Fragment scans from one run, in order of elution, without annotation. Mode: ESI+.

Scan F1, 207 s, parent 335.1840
93.0740|13.1,145.0302|11.2,157.1011|13.6
165.0901|19.0,168.1068|16.3,171.0938|11.7
175.0747|12.2,175.1117|15.8,177.1697|11.9
191.1480|12.9,203.1069|31.6,210.2218|13.1
255.1804|12.4,272.2592|15.6,277.1440|11.7
301.1885|20.9,333.2586|13.6,335.1823|100.0

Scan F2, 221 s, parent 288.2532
81.0695|2.0,88.0763|24.7,109.0993|6.0
120.0618|5.7,129.0738|4.9,134.1075|7.3
141.0041|4.0,163.0771|4.4,174.0552|4.9
177.0870|5.5,191.1730|5.9,193.2018|4.6
221.0400|6.8,228.2294|23.3,242.2453|17.6
244.2461|5.7,265.0722|5.3,288.2557|100.0

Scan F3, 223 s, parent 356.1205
91.0557|17.4,117.0341|27.9,121.0651|22.4
135.0448|27.9,137.0637|18.8,145.0295|57.6
147.0486|27.1,161.0979|16.1,163.0393|69.0
177.0572|95.1,234.1866|14.8,271.0980|86.5
272.0944|15.4,313.1890|71.1,331.1942|100.0
332.1949|28.4,333.1810|21.6,354.2406|38.3

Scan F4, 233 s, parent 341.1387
91.0568|6.3,107.0508|29.6,117.0354|14.7
119.0487|11.4,134.0394|8.1,137.0596|18.8
145.0294|23.4,146.0333|8.9,147.0437|60.4
148.0466|15.3,149.0698|7.7,177.0554|100.0
178.0606|6.4,223.0725|8.0,235.0972|13.6
255.1060|11.2,339.1168|10.1,341.1403|33.8

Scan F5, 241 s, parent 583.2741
119.0868|5.2,121.1024|13.4,129.0678|5.8
131.0847|6.4,133.0992|10.4,145.1016|10.3
147.1143|5.2,159.1182|8.2,201.1635|7.5
341.2086|10.5,343.1937|7.0,401.2230|9.5
403.2130|12.6,461.2552|8.6,521.2737|8.6
523.2511|12.4,581.2944|100.0,583.2709|92.4

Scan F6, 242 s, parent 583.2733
83.0869|5.3,91.0565|6.9,93.0717|7.0
117.0728|7.5,119.0878|8.8,129.0678|5.1
131.0862|7.0,145.1025|6.1,159.1163|9.2
201.1640|9.7,341.2089|9.0,401.2378|8.5
461.2556|7.7,463.2258|6.1,521.2706|11.1
523.2563|7.5,581.2948|100.0,583.2722|75.5

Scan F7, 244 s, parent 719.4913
121.1005|7.5,149.1338|7.1,161.1335|8.8
163.1486|5.1,175.1501|4.6,189.1639|4.3
195.1384|5.5,201.1655|8.8,225.1624|5.2
247.1708|8.1,261.1852|4.6,339.2659|7.2
355.2619|11.9,357.2783|100.0,358.2818|27.2
375.2970|5.0,391.1171|4.4,716.3858|4.2

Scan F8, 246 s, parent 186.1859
126.9553|8.9,127.9857|13.5,167.0117|7.4
179.9718|7.7,186.1832|100.0

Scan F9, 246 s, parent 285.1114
83.0815|15.2,130.0087|16.7,136.0432|12.2
137.0581|42.2,146.0438|12.2,161.0608|23.0
165.0699|65.2,183.0751|12.2,187.0747|12.2
187.1312|13.7,193.0675|19.6,221.0582|16.7
223.0741|13.7,225.0928|39.6,238.0636|23.0
239.0628|15.9,253.0883|45.2,285.1128|100.0

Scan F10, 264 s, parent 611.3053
95.0864|6.4,105.0675|6.8,119.0860|8.0
133.0867|9.2,145.0992|5.9,175.1473|6.3
232.1338|6.5,369.2396|10.2,371.2171|5.7
429.2610|25.1,431.2426|5.8,489.2802|10.1
491.2593|10.9,549.3010|21.9,551.2936|11.3
608.3028|6.4,609.3234|100.0,611.3018|83.3

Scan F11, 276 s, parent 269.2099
81.0629|6.6,87.0432|17.3,95.0871|13.6
98.9863|9.5,102.0838|8.3,105.0676|7.1
107.0850|7.8,109.1017|14.8,121.0991|13.6
123.0080|10.0,125.1377|7.8,133.0644|12.2
135.1144|17.3,165.1260|10.7,191.1827|9.2
217.2002|6.6,233.2316|8.0,269.2086|100.0

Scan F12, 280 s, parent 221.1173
119.0850|8.8,125.0557|8.6,137.0646|30.7
146.0750|10.4,147.8450|4.8,157.9481|8.6
161.0949|69.8,165.0577|12.8,165.0751|10.7
167.0699|2.9,175.1110|6.7,179.1041|16.0
180.1113|6.4,194.0605|6.7,198.1065|8.8
221.1159|100.0

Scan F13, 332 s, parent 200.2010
83.0852|10.8,84.0815|10.3,97.0975|4.1
118.0808|3.5,200.2029|100.0

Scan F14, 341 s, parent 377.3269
83.0869|6.1,85.1034|14.5,89.0604|100.0
90.0630|5.8,99.1212|4.3,107.0731|6.7
113.1330|4.7,127.1419|5.5,133.0844|39.3
151.0956|5.6,177.1078|7.0,195.1231|44.9
196.1275|6.8,227.1972|4.4,227.2409|3.8
271.2588|4.6,375.3069|4.4,377.3245|29.5

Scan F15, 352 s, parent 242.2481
228.8927|0.9,242.2473|100.0

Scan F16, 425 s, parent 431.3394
81.0694|3.1,84.0857|3.3,89.0633|4.2
95.0876|5.7,103.0737|3.7,138.0571|3.1
151.0756|23.4,158.1066|3.1,165.0864|3.4
166.0490|3.7,167.0854|4.3,177.1326|3.1
187.1137|4.7,192.1091|3.8,311.2953|100.0
312.3048|16.3,386.3519|5.1,429.3357|3.7

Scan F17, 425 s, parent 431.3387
83.0864|4.1,84.0818|2.6,105.0307|3.2
109.1048|2.8,134.0975|6.1,151.0780|3.0
161.1212|3.4,166.0507|7.0,167.0660|4.3
190.0870|3.0,283.2602|9.2,311.2957|100.0
312.2347|3.2,312.3012|17.8,358.3562|3.1
368.3393|3.3,369.3175|3.5,414.3477|2.6

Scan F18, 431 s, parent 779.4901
107.0865|5.2,117.0920|7.0,147.1176|5.6
283.2638|35.0,284.2681|10.2,311.2938|14.1
479.3871|7.5,539.4067|22.9,599.4260|19.7
600.4399|8.7,657.4642|8.1,659.4517|14.4
660.4421|7.4,719.4702|6.7,775.5154|84.7
776.5216|72.6,777.5693|100.0,779.4924|95.1

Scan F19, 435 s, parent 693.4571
81.0712|3.2,117.0916|4.4,121.1028|3.1
175.1343|5.1,233.1710|4.2,311.2971|17.5
325.3110|11.4,326.3098|5.2,453.3686|4.2
513.3920|9.1,549.4902|3.2,573.4146|5.4
633.4307|4.7,689.4595|3.3,689.5153|6.8
690.5193|19.3,691.4780|16.6,693.4581|100.0

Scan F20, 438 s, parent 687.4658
81.0689|1.7,89.0580|2.2,95.0863|2.9
121.1002|1.5,133.0865|2.0,145.1017|2.0
253.1421|1.8,309.2839|1.9,311.2894|3.0
312.3015|3.5,313.3036|2.4,444.3956|1.5
453.3705|1.9,641.4644|1.8,667.5490|1.9
684.5035|2.3,685.4857|3.4,687.4647|100.0

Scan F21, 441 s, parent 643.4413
87.0453|1.2,89.0583|1.3,95.0866|1.3
107.0868|0.7,108.0875|1.1,117.0891|1.0
133.0864|1.8,311.2940|0.8,312.2961|1.3
343.3356|1.8,344.3391|0.8,597.4332|0.8
623.5058|0.6,640.4462|1.0,640.4955|0.7
641.4517|0.9,641.5375|0.7,643.4406|100.0

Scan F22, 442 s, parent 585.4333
79.0547|8.2,81.0707|11.1,83.0868|9.0
95.0869|16.3,97.1014|8.4,109.1017|9.4
119.0857|9.3,121.1015|6.4,133.0986|9.3
135.1198|10.1,145.1017|12.0,157.0979|6.8
209.1311|7.1,221.1266|6.3,221.1549|11.8
345.3526|6.3,583.4154|14.5,585.4352|100.0

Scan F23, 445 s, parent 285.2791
79.0568|14.1,85.1002|32.1,89.0610|56.9
90.0635|11.1,95.0850|11.1,97.1022|21.8
109.1047|24.4,115.0726|13.7,117.0932|26.0
121.1008|25.6,125.0969|16.0,159.1432|15.3
173.1556|11.8,201.1818|15.7,205.1748|13.4
215.1998|12.6,229.2115|34.3,285.2816|100.0

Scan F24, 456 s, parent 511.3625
79.0561|1.5,81.0711|1.9,93.0717|2.4
129.0780|1.7,135.1165|1.8,137.0581|2.1
142.0260|12.9,148.0765|1.6,203.1317|1.7
225.0881|2.8,233.2298|1.6,309.1113|5.1
347.1791|1.8,369.3567|3.7,377.3115|1.5
496.4791|2.4,509.3882|2.5,511.3598|100.0

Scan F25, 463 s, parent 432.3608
98.9851|53.7,116.9943|4.0,135.0801|2.4
151.0761|9.1,152.0831|12.7,161.0615|2.4
163.1083|2.4,164.0836|29.3,165.0894|3.9
176.0828|2.6,189.0918|11.8,190.0978|3.2
191.1066|100.0,192.1093|11.5,203.1066|5.3
414.3518|6.2,415.3512|2.3,432.3607|34.2

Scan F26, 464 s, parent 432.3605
98.9842|47.5,116.9947|3.7,135.0814|6.6
151.0762|9.9,152.0820|11.0,163.1160|2.7
164.0835|34.3,165.0887|4.4,173.0955|2.7
176.0838|3.8,189.0915|10.2,190.0973|2.9
191.1065|100.0,192.1100|15.1,203.1063|2.9
414.3517|8.3,415.3577|3.4,432.3592|34.8

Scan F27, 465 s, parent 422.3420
98.9846|34.8,105.0440|3.4,116.9980|3.5
119.0851|3.8,121.0657|65.8,122.0669|5.1
133.1055|2.8,139.1522|2.8,159.1184|2.5
168.0758|2.6,173.1360|3.9,175.1102|2.8
187.1534|3.1,200.1039|4.1,207.1760|4.4
237.1602|2.9,336.3416|2.8,422.3424|100.0

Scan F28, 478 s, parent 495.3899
98.9845|100.0,116.9955|11.9,125.0597|10.7
153.1596|2.2,160.0738|3.5,161.0964|2.1
169.0482|4.9,267.1698|3.6

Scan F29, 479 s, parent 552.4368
95.0857|91.8,105.0689|72.2,109.1008|82.3
119.0864|98.1,121.0661|55.7,121.1036|75.3
129.0719|58.2,135.0793|65.8,145.0984|70.9
147.1163|58.2,157.1034|61.4,183.1147|54.4
205.1561|100.0,224.1596|55.7,311.2960|81.0
336.2419|60.8,459.3624|69.6,552.4316|71.5

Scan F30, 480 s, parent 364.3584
81.0678|9.8,107.0845|6.3,112.0764|10.6
126.0920|7.6,126.1284|6.3,128.1084|8.7
160.8040|5.5,167.0877|9.3,171.1427|4.1
178.1652|8.2,180.0828|6.8,187.1101|8.2
195.1173|8.7,295.2371|7.4,305.1680|7.1
317.2837|7.4,364.3581|100.0

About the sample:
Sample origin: Homo sapiens
Acquired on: maXis
Extract: 90% ethanol
Material: feces (swab extract)
Method: RP C18 LC-MS/MS positive, maXis qTOF
Data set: AMG 500 antibiotics 09222016
